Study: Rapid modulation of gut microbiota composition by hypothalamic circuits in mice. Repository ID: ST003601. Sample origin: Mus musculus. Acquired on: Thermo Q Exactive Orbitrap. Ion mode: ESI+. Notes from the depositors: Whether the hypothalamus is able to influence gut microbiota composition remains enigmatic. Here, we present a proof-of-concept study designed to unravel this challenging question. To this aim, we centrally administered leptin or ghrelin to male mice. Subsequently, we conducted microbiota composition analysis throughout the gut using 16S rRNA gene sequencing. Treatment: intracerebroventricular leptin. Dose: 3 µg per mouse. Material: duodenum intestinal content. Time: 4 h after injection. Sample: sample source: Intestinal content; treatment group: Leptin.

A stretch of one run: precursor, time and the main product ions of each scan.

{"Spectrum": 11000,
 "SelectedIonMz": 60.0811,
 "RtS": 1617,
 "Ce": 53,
 "mz": [60.045,60.056,60.081],
 "intensity": [6,1,100]}

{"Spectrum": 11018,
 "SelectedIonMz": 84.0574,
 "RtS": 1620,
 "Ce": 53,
 "mz": [56.050,56.834,61.134],
 "intensity": [100,38,42]}

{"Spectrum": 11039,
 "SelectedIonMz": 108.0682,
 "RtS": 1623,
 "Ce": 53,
 "mz": [63.000,66.034,91.009,93.951],
 "intensity": [100,22,21,21]}

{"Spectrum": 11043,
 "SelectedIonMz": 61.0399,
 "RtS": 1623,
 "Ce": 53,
 "mz": [61.029,61.040,61.084],
 "intensity": [14,100,75]}

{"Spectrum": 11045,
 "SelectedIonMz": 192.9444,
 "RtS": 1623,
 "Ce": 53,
 "mz": [50.036,76.041,92.002,96.857],
 "intensity": [50,55,100,57]}

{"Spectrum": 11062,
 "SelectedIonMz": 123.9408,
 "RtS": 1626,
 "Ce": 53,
 "mz": [59.068,70.007,77.091,83.061,92.000,92.005,96.044,106.960,107.917,109.052],
 "intensity": [55,44,89,54,64,100,43,39,41,46]}

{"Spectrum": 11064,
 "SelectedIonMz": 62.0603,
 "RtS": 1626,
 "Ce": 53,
 "mz": [50.069,51.516,51.837,55.626,56.977,57.044,58.974,62.060],
 "intensity": [16,15,14,15,14,13,16,100]}

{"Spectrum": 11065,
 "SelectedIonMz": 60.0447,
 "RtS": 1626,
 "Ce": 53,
 "mz": [60.045,60.081],
 "intensity": [8,100]}

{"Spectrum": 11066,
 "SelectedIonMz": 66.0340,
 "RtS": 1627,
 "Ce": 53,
 "mz": [59.077,59.695,66.034],
 "intensity": [3,3,100]}

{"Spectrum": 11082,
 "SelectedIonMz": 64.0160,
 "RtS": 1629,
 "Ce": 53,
 "mz": [52.410,64.018],
 "intensity": [27,100]}

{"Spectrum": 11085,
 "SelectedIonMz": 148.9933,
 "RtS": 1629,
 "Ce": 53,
 "mz": [92.000,113.020,117.862],
 "intensity": [100,78,86]}

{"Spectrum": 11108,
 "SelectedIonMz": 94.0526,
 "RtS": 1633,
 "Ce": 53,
 "mz": [50.252,50.281,51.886,52.019,64.351,67.042],
 "intensity": [50,46,46,100,53,62]}

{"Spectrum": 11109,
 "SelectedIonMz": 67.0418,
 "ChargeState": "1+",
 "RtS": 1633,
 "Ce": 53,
 "mz": [58.149],
 "intensity": [100]}

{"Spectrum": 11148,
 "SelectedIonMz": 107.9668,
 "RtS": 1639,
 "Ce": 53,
 "mz": [59.938,63.000,72.081],
 "intensity": [24,100,43]}

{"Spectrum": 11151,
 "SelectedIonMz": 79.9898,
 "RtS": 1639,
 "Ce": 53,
 "mz": [52.106,62.381,64.968,71.040,77.852,78.246],
 "intensity": [91,91,90,92,100,98]}

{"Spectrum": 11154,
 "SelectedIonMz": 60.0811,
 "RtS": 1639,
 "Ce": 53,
 "mz": [60.045,60.056,60.081],
 "intensity": [9,1,100]}

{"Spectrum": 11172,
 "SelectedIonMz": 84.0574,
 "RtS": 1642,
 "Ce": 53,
 "mz": [53.003,56.050],
 "intensity": [40,100]}

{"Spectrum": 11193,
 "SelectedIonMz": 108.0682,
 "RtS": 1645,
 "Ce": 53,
 "mz": [63.000,63.050,72.081,92.005],
 "intensity": [100,21,36,34]}

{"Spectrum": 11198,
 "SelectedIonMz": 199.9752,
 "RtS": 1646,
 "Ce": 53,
 "mz": [69.708,78.509,92.004,97.085,103.530,158.868],
 "intensity": [69,76,100,72,73,88]}

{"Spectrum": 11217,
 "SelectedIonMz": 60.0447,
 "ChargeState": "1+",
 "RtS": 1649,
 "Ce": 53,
 "mz": [60.045,60.056,60.081],
 "intensity": [9,1,100]}

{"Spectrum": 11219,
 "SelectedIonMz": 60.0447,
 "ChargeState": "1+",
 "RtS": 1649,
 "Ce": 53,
 "mz": [56.008],
 "intensity": [100]}

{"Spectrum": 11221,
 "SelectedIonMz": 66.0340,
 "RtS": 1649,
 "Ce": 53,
 "mz": [50.170,60.269,66.034],
 "intensity": [3,3,100]}

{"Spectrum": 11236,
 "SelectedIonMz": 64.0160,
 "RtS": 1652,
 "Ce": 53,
 "mz": [50.271,55.434,64.018],
 "intensity": [27,32,100]}

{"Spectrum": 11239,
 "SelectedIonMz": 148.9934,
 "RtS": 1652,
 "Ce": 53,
 "mz": [66.993,73.982,92.003,133.005],
 "intensity": [58,67,100,70]}

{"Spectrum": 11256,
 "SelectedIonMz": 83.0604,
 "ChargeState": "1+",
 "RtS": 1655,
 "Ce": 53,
 "mz": [66.652,83.060],
 "intensity": [97,100]}

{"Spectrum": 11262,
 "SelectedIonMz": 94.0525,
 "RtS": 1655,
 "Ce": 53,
 "mz": [52.019,80.921,94.053],
 "intensity": [100,40,74]}

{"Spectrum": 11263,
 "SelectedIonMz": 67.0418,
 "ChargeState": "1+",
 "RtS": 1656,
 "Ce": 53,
 "mz": [58.216,61.634,67.042],
 "intensity": [54,53,100]}

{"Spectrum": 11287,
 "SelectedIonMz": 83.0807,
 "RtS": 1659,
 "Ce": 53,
 "mz": [55.816,73.473,74.476,75.537,79.227],
 "intensity": [86,91,100,89,90]}

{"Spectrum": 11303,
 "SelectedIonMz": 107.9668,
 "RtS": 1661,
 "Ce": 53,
 "mz": [63.000,72.081,72.895],
 "intensity": [100,21,16]}

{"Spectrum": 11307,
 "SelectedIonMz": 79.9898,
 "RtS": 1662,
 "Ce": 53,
 "mz": [52.076,66.309],
 "intensity": [95,100]}

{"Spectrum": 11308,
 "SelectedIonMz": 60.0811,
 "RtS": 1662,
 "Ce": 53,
 "mz": [60.045,60.081],
 "intensity": [11,100]}

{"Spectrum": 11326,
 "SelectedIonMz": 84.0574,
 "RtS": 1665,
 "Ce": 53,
 "mz": [53.003,56.050],
 "intensity": [37,100]}

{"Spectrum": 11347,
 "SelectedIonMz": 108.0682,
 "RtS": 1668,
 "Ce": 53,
 "mz": [63.000,72.081],
 "intensity": [100,50]}

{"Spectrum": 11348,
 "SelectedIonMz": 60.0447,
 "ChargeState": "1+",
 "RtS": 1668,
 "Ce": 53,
 "mz": [51.377],
 "intensity": [100]}

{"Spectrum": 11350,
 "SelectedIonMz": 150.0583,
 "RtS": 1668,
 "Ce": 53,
 "mz": [56.050,61.011,82.867,92.005,104.053,133.032],
 "intensity": [100,78,25,68,59,42]}

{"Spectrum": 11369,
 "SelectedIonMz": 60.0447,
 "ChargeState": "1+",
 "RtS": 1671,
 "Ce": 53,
 "mz": [60.045,60.081],
 "intensity": [11,100]}

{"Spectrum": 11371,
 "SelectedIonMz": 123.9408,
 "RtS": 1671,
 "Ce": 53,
 "mz": [59.068,77.091,81.015,92.003],
 "intensity": [31,93,34,100]}

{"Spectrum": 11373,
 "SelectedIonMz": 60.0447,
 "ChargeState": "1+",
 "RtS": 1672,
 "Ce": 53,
 "mz": [55.780,56.712,57.470],
 "intensity": [92,93,100]}

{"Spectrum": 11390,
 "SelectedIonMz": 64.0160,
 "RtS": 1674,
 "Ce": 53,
 "mz": [64.018],
 "intensity": [100]}

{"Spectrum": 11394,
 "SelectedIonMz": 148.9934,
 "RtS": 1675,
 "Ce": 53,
 "mz": [87.858,107.967,114.728,139.075],
 "intensity": [77,100,58,60]}

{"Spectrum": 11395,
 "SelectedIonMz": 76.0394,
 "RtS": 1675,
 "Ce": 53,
 "mz": [58.065,60.873],
 "intensity": [100,19]}

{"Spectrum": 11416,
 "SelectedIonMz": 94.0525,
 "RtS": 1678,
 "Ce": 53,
 "mz": [52.019,57.315,60.769,88.856,94.053],
 "intensity": [100,31,36,40,67]}

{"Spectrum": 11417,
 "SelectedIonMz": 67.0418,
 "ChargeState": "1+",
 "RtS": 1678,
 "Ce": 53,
 "mz": [52.564,56.852,62.764,64.323,67.042],
 "intensity": [50,57,51,51,100]}

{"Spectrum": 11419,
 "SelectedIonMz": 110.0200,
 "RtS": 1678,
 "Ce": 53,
 "mz": [64.997,69.045,92.002],
 "intensity": [100,68,71]}

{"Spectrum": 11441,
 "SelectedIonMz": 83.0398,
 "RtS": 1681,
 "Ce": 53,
 "mz": [65.494,69.848,75.302],
 "intensity": [88,98,100]}

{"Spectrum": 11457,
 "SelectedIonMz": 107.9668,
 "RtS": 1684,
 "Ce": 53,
 "mz": [51.642,63.000,69.643,83.748,103.538],
 "intensity": [17,100,21,18,19]}

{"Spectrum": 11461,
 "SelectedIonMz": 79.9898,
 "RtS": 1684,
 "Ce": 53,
 "mz": [50.316,55.690,56.195,56.997,71.264,75.399],
 "intensity": [91,90,77,85,93,100]}

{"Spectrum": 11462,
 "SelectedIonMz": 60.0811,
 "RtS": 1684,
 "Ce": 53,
 "mz": [60.045,60.081],
 "intensity": [12,100]}

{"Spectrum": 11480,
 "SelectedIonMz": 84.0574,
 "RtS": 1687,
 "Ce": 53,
 "mz": [51.566,56.050,57.469,57.483,65.360,65.740,67.651,78.338],
 "intensity": [25,100,24,24,24,25,28,26]}

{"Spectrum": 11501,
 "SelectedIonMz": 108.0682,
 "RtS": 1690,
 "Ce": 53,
 "mz": [55.952,63.000,67.042,72.081],
 "intensity": [15,100,19,26]}

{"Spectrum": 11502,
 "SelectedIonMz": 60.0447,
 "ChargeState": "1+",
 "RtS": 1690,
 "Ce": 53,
 "mz": [52.497,52.685,55.890,56.259],
 "intensity": [87,86,100,83]}

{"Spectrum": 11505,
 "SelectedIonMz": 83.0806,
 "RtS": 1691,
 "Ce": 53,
 "mz": [51.626,59.684,65.589,71.971,72.835,74.097,75.376],
 "intensity": [65,63,57,67,63,100,58]}

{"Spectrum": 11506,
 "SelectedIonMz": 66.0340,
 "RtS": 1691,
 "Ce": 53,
 "mz": [58.511,66.034],
 "intensity": [3,100]}

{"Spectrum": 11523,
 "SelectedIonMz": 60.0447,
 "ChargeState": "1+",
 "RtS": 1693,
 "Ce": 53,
 "mz": [60.045,60.081],
 "intensity": [13,100]}

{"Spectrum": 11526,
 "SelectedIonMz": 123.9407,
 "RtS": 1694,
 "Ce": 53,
 "mz": [63.994,67.950,77.091],
 "intensity": [50,54,100]}

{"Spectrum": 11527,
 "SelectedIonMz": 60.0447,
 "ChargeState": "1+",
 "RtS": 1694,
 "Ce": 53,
 "mz": [55.476,57.472],
 "intensity": [100,90]}

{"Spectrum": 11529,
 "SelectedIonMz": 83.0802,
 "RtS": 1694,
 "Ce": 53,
 "mz": [58.119,77.946],
 "intensity": [100,93]}

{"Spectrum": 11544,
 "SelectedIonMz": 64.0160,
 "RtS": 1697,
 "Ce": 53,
 "mz": [52.925,53.747,64.019],
 "intensity": [70,76,100]}

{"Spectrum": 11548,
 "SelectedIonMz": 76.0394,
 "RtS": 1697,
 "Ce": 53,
 "mz": [53.309,56.694,58.065,60.969,67.330],
 "intensity": [15,19,100,21,19]}

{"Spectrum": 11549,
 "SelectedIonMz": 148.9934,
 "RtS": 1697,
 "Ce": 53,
 "mz": [52.247,69.373,72.212,92.004,107.967,128.779],
 "intensity": [26,32,33,100,45,30]}

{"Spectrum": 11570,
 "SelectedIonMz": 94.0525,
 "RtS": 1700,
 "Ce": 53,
 "mz": [50.920,52.019,91.882,94.053],
 "intensity": [41,100,52,83]}

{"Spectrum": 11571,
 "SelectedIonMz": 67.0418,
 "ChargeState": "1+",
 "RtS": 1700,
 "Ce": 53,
 "mz": [55.353,56.534,63.757],
 "intensity": [69,100,75]}

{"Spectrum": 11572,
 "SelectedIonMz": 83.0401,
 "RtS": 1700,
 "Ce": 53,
 "mz": [52.946,53.998,57.070,74.096],
 "intensity": [17,25,20,100]}

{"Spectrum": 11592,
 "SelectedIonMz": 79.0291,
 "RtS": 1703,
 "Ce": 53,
 "mz": [52.019,79.029],
 "intensity": [100,14]}

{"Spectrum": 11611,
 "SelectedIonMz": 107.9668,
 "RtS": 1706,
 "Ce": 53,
 "mz": [63.000,72.081,80.026,92.006],
 "intensity": [100,29,20,19]}

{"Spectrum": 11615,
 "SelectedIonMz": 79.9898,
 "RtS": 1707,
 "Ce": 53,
 "mz": [52.400,53.022,53.385,57.258,66.014],
 "intensity": [100,99,95,82,94]}

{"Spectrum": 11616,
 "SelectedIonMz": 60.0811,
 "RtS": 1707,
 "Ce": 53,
 "mz": [60.045,60.081],
 "intensity": [16,100]}

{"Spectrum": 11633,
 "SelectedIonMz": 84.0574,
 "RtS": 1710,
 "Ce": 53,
 "mz": [53.003,56.050,60.972,75.976],
 "intensity": [35,100,29,35]}

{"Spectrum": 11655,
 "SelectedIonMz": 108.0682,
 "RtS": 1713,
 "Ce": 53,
 "mz": [50.014,51.894,63.000,72.081,84.903,103.053],
 "intensity": [22,22,100,28,28,30]}

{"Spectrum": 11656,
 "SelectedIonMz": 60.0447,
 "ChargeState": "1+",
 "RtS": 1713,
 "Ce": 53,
 "mz": [54.379],
 "intensity": [100]}

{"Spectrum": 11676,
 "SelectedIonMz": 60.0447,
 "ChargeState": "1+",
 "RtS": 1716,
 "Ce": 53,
 "mz": [60.045,60.081],
 "intensity": [18,100]}

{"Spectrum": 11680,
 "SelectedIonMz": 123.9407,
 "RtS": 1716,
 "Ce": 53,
 "mz": [77.091,81.053],
 "intensity": [100,32]}

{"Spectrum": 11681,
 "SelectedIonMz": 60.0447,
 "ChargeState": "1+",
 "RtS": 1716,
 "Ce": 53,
 "mz": [51.165],
 "intensity": [100]}

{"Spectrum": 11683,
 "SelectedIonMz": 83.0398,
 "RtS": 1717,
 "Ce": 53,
 "mz": [50.633,56.448,65.314,71.255,73.729],
 "intensity": [78,70,71,100,78]}

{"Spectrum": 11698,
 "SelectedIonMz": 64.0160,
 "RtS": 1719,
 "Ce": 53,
 "mz": [51.634,56.895,57.756,64.018],
 "intensity": [36,38,36,100]}

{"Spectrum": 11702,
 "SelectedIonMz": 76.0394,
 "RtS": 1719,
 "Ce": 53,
 "mz": [52.271,55.868,56.478,58.065,69.489,73.359],
 "intensity": [15,15,16,100,19,16]}

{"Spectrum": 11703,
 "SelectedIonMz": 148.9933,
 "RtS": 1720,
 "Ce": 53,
 "mz": [83.702,86.715,91.564,126.902,127.048],
 "intensity": [79,86,93,100,84]}

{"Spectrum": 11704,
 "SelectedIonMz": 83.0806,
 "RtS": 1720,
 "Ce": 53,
 "mz": [51.987,67.883,73.065],
 "intensity": [94,97,100]}

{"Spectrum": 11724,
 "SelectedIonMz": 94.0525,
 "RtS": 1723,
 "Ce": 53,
 "mz": [53.026,60.043,71.444,84.796],
 "intensity": [100,86,84,97]}

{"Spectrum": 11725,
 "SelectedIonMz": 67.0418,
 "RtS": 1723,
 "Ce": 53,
 "mz": [57.459,58.743,64.389],
 "intensity": [100,91,82]}

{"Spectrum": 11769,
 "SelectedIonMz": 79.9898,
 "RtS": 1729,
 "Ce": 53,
 "mz": [52.019,69.946],
 "intensity": [100,85]}

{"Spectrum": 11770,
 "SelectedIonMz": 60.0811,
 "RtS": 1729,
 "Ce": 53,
 "mz": [60.045,60.081],
 "intensity": [20,100]}

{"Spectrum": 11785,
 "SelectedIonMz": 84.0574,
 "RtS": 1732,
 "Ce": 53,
 "mz": [53.002,56.050,65.917],
 "intensity": [54,100,38]}

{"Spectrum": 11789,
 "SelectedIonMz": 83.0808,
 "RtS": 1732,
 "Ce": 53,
 "mz": [83.060],
 "intensity": [100]}

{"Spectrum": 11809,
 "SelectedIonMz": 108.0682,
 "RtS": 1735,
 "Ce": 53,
 "mz": [63.000,72.081],
 "intensity": [100,32]}

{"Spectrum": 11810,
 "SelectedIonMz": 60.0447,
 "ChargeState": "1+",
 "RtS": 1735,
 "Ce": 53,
 "mz": [52.146,53.130,57.108],
 "intensity": [100,80,90]}

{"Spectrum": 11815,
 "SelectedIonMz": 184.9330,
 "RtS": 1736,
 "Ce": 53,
 "mz": [84.044,92.000,123.065,151.101],
 "intensity": [100,49,46,51]}

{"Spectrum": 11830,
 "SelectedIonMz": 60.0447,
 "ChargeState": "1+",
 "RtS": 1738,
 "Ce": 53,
 "mz": [60.045,60.081],
 "intensity": [21,100]}

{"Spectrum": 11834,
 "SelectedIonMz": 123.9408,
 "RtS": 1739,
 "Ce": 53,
 "mz": [77.091],
 "intensity": [100]}

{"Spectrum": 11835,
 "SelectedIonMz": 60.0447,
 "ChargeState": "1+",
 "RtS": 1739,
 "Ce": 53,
 "mz": [51.149,54.027,57.987],
 "intensity": [100,83,89]}

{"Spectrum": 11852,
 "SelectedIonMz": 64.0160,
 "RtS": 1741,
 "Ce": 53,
 "mz": [50.441,57.145,57.770,64.018],
 "intensity": [40,46,40,100]}
